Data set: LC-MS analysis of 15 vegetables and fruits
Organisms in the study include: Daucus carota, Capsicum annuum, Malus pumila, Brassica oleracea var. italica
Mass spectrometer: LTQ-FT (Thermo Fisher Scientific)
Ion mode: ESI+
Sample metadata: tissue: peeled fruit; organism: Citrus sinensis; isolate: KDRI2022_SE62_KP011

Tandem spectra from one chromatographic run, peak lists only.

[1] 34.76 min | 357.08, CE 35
{118.96, 43}
{129.97, 34}
{144.98, 60}
{147.04, 30}
{147.87, 80}
{176.98, 1000}
{186.97, 43}
{201.08, 40}
{207.20, 81}
{215.07, 80}
{217.02, 39}
{234.98, 60}
{242.41, 52}
{243.51, 40}
{247.34, 31}
{253.17, 36}
{267.23, 41}
{279.13, 47}
{283.03, 75}
{283.98, 56}
{293.28, 41}
{299.23, 38}
{300.14, 45}
{308.24, 44}
{309.16, 78}
{311.12, 136}
{312.14, 48}
{313.33, 77}
{315.21, 36}
{321.46, 167}
{325.13, 41}
{326.88, 146}
{329.31, 202}
{338.34, 136}
{339.16, 594}
{344.98, 29}

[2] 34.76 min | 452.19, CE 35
{132.94, 28}
{159.94, 69}
{178.02, 96}
{254.15, 95}
{272.04, 1000}
{290.04, 44}
{434.22, 131}

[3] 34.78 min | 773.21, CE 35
{272.54, 22}
{303.13, 297}
{369.28, 24}
{392.95, 39}
{425.27, 37}
{431.41, 30}
{441.00, 23}
{449.19, 27}
{465.08, 1000}
{473.23, 62}
{477.09, 42}
{491.23, 67}
{527.29, 75}
{532.34, 25}
{544.98, 80}
{557.11, 36}
{575.07, 97}
{583.10, 26}
{592.86, 54}
{593.47, 62}
{599.05, 64}
{609.79, 35}
{610.97, 455}
{626.94, 385}
{635.15, 68}
{640.32, 22}
{684.41, 33}
{685.90, 25}
{689.32, 21}
{706.36, 31}
{707.46, 43}
{710.37, 24}
{718.47, 28}
{736.86, 49}
{754.64, 97}
{755.35, 359}

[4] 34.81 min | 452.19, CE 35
{133.00, 24}
{160.02, 83}
{178.02, 72}
{254.02, 114}
{272.04, 1000}
{290.10, 30}
{416.09, 28}
{434.13, 154}

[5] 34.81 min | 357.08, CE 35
{124.10, 31}
{144.91, 127}
{146.98, 153}
{156.85, 49}
{177.00, 1000}
{184.76, 33}
{207.23, 31}
{218.15, 63}
{225.06, 44}
{229.03, 61}
{237.11, 84}
{242.19, 44}
{243.07, 40}
{244.20, 108}
{251.09, 57}
{256.07, 39}
{273.16, 35}
{285.14, 47}
{287.83, 31}
{293.47, 30}
{297.75, 67}
{299.32, 28}
{301.26, 49}
{313.36, 33}
{315.16, 41}
{320.37, 77}
{321.21, 48}
{327.07, 31}
{329.36, 74}
{338.19, 398}
{339.20, 962}
{340.37, 44}
{341.15, 93}
{341.82, 88}
{347.39, 38}
{348.18, 115}

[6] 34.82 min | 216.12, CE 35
{125.94, 314}
{198.04, 1000}

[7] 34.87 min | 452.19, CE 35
{132.99, 34}
{159.89, 78}
{178.05, 108}
{254.03, 112}
{272.03, 1000}
{290.16, 46}
{434.20, 145}

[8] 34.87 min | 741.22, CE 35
{475.19, 30}
{529.13, 37}
{577.24, 190}
{595.12, 1000}

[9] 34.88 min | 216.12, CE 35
{126.01, 281}
{198.03, 1000}

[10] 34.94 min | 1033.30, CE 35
{313.21, 21}
{337.24, 56}
{379.17, 26}
{445.23, 45}
{457.29, 45}
{475.17, 57}
{499.11, 49}
{529.08, 38}
{541.28, 61}
{559.06, 87}
{577.23, 279}
{595.09, 756}
{595.71, 28}
{739.21, 106}
{751.29, 35}
{757.21, 98}
{827.83, 28}
{835.02, 88}
{853.33, 61}
{871.26, 97}
{882.69, 37}
{894.59, 22}
{895.35, 37}
{931.09, 56}
{948.41, 26}
{949.37, 42}
{961.27, 50}
{997.10, 221}
{1015.20, 1000}

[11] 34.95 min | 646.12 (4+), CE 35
{452.31, 45}
{553.62, 57}
{584.35, 44}
{588.63, 39}
{601.26, 67}
{602.31, 142}
{607.08, 321}
{620.29, 129}
{623.00, 190}
{627.37, 180}
{628.19, 76}
{637.22, 49}
{638.05, 72}
{670.69, 68}
{698.66, 42}
{704.47, 340}
{705.19, 208}
{717.31, 51}
{737.77, 513}
{754.76, 71}
{769.17, 44}
{770.10, 78}
{771.05, 277}
{771.69, 611}
{784.04, 142}
{798.44, 154}
{800.72, 97}
{801.36, 39}
{803.27, 172}
{807.02, 695}
{807.68, 299}
{808.82, 622}
{809.47, 1000}
{836.02, 139}
{836.76, 106}
{975.63, 59}

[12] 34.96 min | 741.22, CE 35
{475.21, 48}
{529.17, 48}
{577.19, 198}
{595.15, 1000}
{723.18, 29}

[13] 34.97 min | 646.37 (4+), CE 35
{452.19, 49}
{581.48, 34}
{584.10, 52}
{601.02, 55}
{602.43, 112}
{606.97, 166}
{607.65, 41}
{620.16, 41}
{620.84, 67}
{623.05, 105}
{627.37, 182}
{628.13, 67}
{637.35, 86}
{670.81, 47}
{698.48, 34}
{699.15, 36}
{704.77, 487}
{731.88, 38}
{737.83, 280}
{746.39, 74}
{755.22, 81}
{765.35, 35}
{771.29, 421}
{771.99, 222}
{783.97, 79}
{784.72, 75}
{798.74, 61}
{801.14, 70}
{802.88, 64}
{803.63, 78}
{806.66, 86}
{807.30, 677}
{808.49, 34}
{809.32, 1000}
{836.05, 97}
{837.05, 38}

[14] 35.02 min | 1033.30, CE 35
{337.13, 65}
{366.96, 22}
{397.33, 37}
{433.00, 29}
{445.17, 55}
{475.10, 83}
{479.28, 23}
{499.10, 30}
{529.21, 135}
{559.25, 76}
{577.28, 253}
{595.12, 743}
{619.33, 44}
{721.27, 51}
{739.25, 39}
{757.31, 67}
{835.25, 47}
{853.25, 35}
{871.22, 72}
{877.52, 28}
{901.06, 33}
{913.26, 23}
{979.23, 52}
{997.28, 445}
{1015.23, 1000}

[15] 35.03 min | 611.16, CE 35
{473.13, 335}
{491.15, 119}
{497.26, 40}
{515.18, 31}
{527.23, 110}
{539.25, 53}
{545.21, 160}
{557.24, 92}
{575.21, 254}
{593.16, 1000}

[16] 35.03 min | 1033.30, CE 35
{321.13, 28}
{337.16, 81}
{361.24, 31}
{367.26, 55}
{415.22, 28}
{433.27, 33}
{445.26, 34}
{475.05, 87}
{499.14, 30}
{529.23, 189}
{530.24, 25}
{541.16, 29}
{559.25, 37}
{577.26, 201}
{578.32, 78}
{595.14, 1000}
{596.26, 297}
{620.02, 28}
{703.18, 25}
{739.19, 44}
{740.12, 33}
{757.16, 47}
{758.35, 40}
{853.01, 65}
{871.13, 80}
{872.06, 26}
{893.09, 23}
{895.26, 35}
{896.25, 25}
{950.96, 29}
{979.11, 70}
{980.11, 53}
{997.22, 179}
{998.30, 215}
{1015.23, 957}
{1016.32, 648}

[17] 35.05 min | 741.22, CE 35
{475.21, 63}
{529.18, 32}
{559.35, 23}
{577.20, 198}
{578.15, 29}
{595.17, 1000}
{722.25, 33}
{723.25, 60}

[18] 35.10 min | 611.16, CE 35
{473.14, 336}
{491.15, 81}
{497.18, 29}
{515.20, 35}
{527.12, 120}
{539.29, 58}
{545.12, 135}
{557.11, 64}
{575.15, 299}
{593.14, 1000}

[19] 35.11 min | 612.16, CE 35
{473.17, 144}
{474.18, 296}
{491.15, 47}
{492.18, 106}
{498.21, 36}
{516.21, 44}
{527.16, 33}
{528.25, 123}
{540.31, 68}
{545.16, 33}
{546.15, 129}
{557.37, 28}
{558.19, 86}
{575.17, 76}
{576.15, 279}
{593.16, 268}
{594.14, 1000}

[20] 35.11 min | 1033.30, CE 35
{337.12, 63}
{367.06, 23}
{415.15, 25}
{433.19, 28}
{475.19, 70}
{499.21, 28}
{529.40, 76}
{541.12, 58}
{559.30, 41}
{571.45, 23}
{577.16, 191}
{595.19, 804}
{629.52, 28}
{738.99, 80}
{751.19, 29}
{757.05, 35}
{835.62, 25}
{851.41, 30}
{871.36, 30}
{877.34, 37}
{895.03, 28}
{909.99, 27}
{912.93, 32}
{949.18, 64}
{955.51, 57}
{961.33, 27}
{974.90, 37}
{978.91, 23}
{979.51, 44}
{997.10, 334}
{1014.63, 102}
{1015.31, 1000}

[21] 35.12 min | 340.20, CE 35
{114.92, 68}
{132.92, 1000}
{146.87, 20}
{147.98, 35}
{219.01, 113}
{294.39, 32}
{313.05, 28}
{322.18, 30}

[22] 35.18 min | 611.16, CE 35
{473.15, 297}
{491.12, 108}
{497.22, 34}
{515.24, 43}
{527.08, 98}
{539.23, 47}
{545.11, 135}
{557.16, 69}
{575.16, 282}
{593.14, 1000}

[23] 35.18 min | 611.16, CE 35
{473.16, 109}
{474.16, 329}
{491.11, 31}
{492.20, 102}
{498.25, 48}
{516.28, 52}
{528.21, 140}
{540.13, 69}
{546.14, 151}
{558.14, 93}
{576.06, 336}
{593.31, 162}
{594.17, 1000}

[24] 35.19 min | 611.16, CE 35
{473.13, 77}
{474.17, 156}
{475.16, 270}
{491.22, 24}
{492.21, 68}
{493.21, 87}
{499.26, 21}
{517.29, 55}
{528.25, 36}
{529.20, 118}
{541.15, 44}
{546.13, 47}
{547.16, 101}
{558.27, 26}
{559.25, 76}
{575.50, 23}
{576.18, 74}
{577.18, 288}
{593.14, 35}
{594.22, 424}
{595.18, 1000}

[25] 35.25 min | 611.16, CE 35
{473.18, 68}
{474.22, 301}
{491.17, 23}
{492.18, 93}
{498.24, 25}
{516.26, 47}
{528.21, 89}
{540.32, 54}
{546.09, 124}
{558.24, 84}
{575.38, 38}
{576.30, 256}
{594.04, 1000}

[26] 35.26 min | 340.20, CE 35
{114.90, 75}
{132.97, 1000}
{294.49, 44}
{322.33, 39}

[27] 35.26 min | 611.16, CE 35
{473.18, 61}
{474.16, 131}
{475.24, 305}
{491.52, 24}
{492.31, 51}
{493.17, 87}
{499.26, 35}
{517.25, 56}
{527.18, 21}
{528.16, 30}
{529.22, 117}
{541.18, 60}
{546.09, 32}
{547.23, 149}
{558.06, 22}
{559.18, 96}
{576.36, 85}
{577.20, 272}
{593.11, 28}
{594.36, 384}
{595.19, 1000}

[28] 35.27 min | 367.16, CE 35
{230.98, 103}
{248.93, 34}
{253.22, 21}
{312.27, 113}
{313.35, 57}
{330.25, 442}
{331.25, 101}
{337.98, 35}
{348.32, 1000}
{349.20, 529}
{350.12, 40}
{358.09, 24}
{358.75, 76}

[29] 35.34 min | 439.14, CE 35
{230.96, 49}
{258.86, 40}
{275.98, 25}
{277.04, 355}
{298.93, 30}
{333.10, 22}
{341.42, 26}
{346.47, 22}
{348.57, 30}
{359.32, 23}
{367.16, 23}
{375.03, 430}
{376.39, 37}
{393.01, 1000}
{394.15, 48}
{397.10, 27}
{402.08, 60}
{402.91, 147}
{404.63, 23}
{410.45, 20}
{420.83, 738}
{429.57, 54}
{430.65, 82}

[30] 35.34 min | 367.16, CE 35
{281.33, 24}
{294.33, 35}
{295.10, 35}
{312.28, 113}
{313.27, 49}
{330.31, 485}
{331.29, 134}
{338.14, 23}
{345.91, 22}
{348.29, 1000}
{349.26, 406}
{357.88, 25}
